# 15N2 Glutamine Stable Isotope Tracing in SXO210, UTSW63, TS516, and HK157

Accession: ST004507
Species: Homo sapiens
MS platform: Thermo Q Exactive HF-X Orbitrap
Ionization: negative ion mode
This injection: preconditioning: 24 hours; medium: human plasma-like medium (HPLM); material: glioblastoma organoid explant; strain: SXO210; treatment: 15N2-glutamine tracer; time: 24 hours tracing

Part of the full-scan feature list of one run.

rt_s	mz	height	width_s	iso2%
130	134.047	1.0e5	43	-
130	129.058	1.0e5	7	-
130	132.954	1.0e5	14	-
130	139.040	8.7e4	11	-
130	249.153	8.6e4	9	-
130	254.103	8.4e4	8	-
131	249.078	6.0e5	16	-
131	136.942	3.2e5	60	-
131	462.299	2.0e5	18	-
131	137.986	2.0e5	15	-
131	105.960	1.6e5	10	-
131	775.548	1.5e5	17	-
131	313.129	1.4e5	10	-
131	299.259	1.4e5	13	-
131	74.025	1.3e5	26	-
131	141.056	1.3e5	10	-
131	300.026	1.2e5	7	-
131	229.144	1.0e5	6	-
131	141.019	8.0e4	23	-
131	747.517	7.8e4	7	-
133	149.905	5.9e5	32	-
133	160.868	2.9e5	30	-
133	154.063	2.5e5	15	-
133	187.134	1.9e5	9	-
133	181.992	1.8e5	22	-
133	169.017	1.4e5	11	-
133	361.198	1.2e5	9	-
133	174.962	9.5e4	9	-
133	498.171	8.0e4	10	-
134	157.087	6.5e5	54	-
134	436.283	3.8e5	15	-
134	199.061	2.2e5	27	-
134	264.124	2.0e5	7	-
134	151.903	1.9e5	7	-
134	134.865	1.4e5	79	-
134	132.929	1.2e5	49	-
134	184.061	8.6e4	9	-
135	149.061	3.6e5	14	-
135	164.980	2.5e5	40	-
135	391.285	2.5e5	11	-
135	80.012	1.9e5	56	-
135	155.036	1.6e5	47	-
135	184.991	1.6e5	26	-
135	746.513	1.4e5	19	-
135	161.035	1.3e5	9	-
135	224.093	1.1e5	17	-
136	123.056	3.1e5	6	-
136	127.015	1.1e5	11	-
136	348.001	1.1e5	46	-
137	766.539	1.0e5	7	-
137	119.037	1.0e5	19	-
137	163.004	9.6e4	19	-
137	159.030	9.0e4	10	-
137	214.967	7.4e4	8	-
138	203.904	1.2e5	67	-
138	271.177	1.1e5	7	-
138	455.321	8.2e4	15	-
138	119.001	7.0e4	10	-
139	165.058	4.7e5	13	-
139	321.220	3.7e5	47	-
139	72.009	1.2e5	16	-
141	224.165	2.9e5	15	-
141	151.903	1.4e5	8	-
141	452.338	1.4e5	16	-
141	254.907	9.9e4	13	-
141	229.062	9.2e4	42	-
141	130.051	7.9e4	10	-
141	787.532	7.5e4	5	-
141	184.109	7.4e4	10	-
142	454.317	4.0e5	21	-
142	139.975	2.1e5	83	-
142	84.009	1.3e5	47	-
142	161.045	1.1e5	25	-
143	185.112	9.8e4	23	-
143	297.147	9.4e4	15	-
143	123.904	8.2e4	36	-
143	699.497	7.3e4	9	-
144	224.165	2.6e5	25	-
144	74.962	1.2e5	15	-
144	120.038	1.2e5	64	-
144	139.015	7.0e4	6	-
145	422.327	2.8e5	17	-
145	170.082	1.0e5	47	-
145	80.917	1.0e5	21	-
146	450.359	2.5e5	13	-
146	119.947	8.4e4	11	-
146	237.871	7.5e4	8	-
147	100.004	1.2e5	27	-
147	99.045	9.5e4	19	-
149	426.286	5.4e5	27	-
149	272.097	1.7e5	50	-
149	249.083	1.2e5	26	-
149	121.005	9.2e4	15	-
149	300.490	8.7e4	60	-
149	197.958	7.4e4	15	-
149	280.903	7.3e4	10	-
150	232.924	5.5e5	5	-
150	79.957	3.0e5	6	-
150	248.054	2.0e5	126	-
150	78.919	1.1e5	21	-
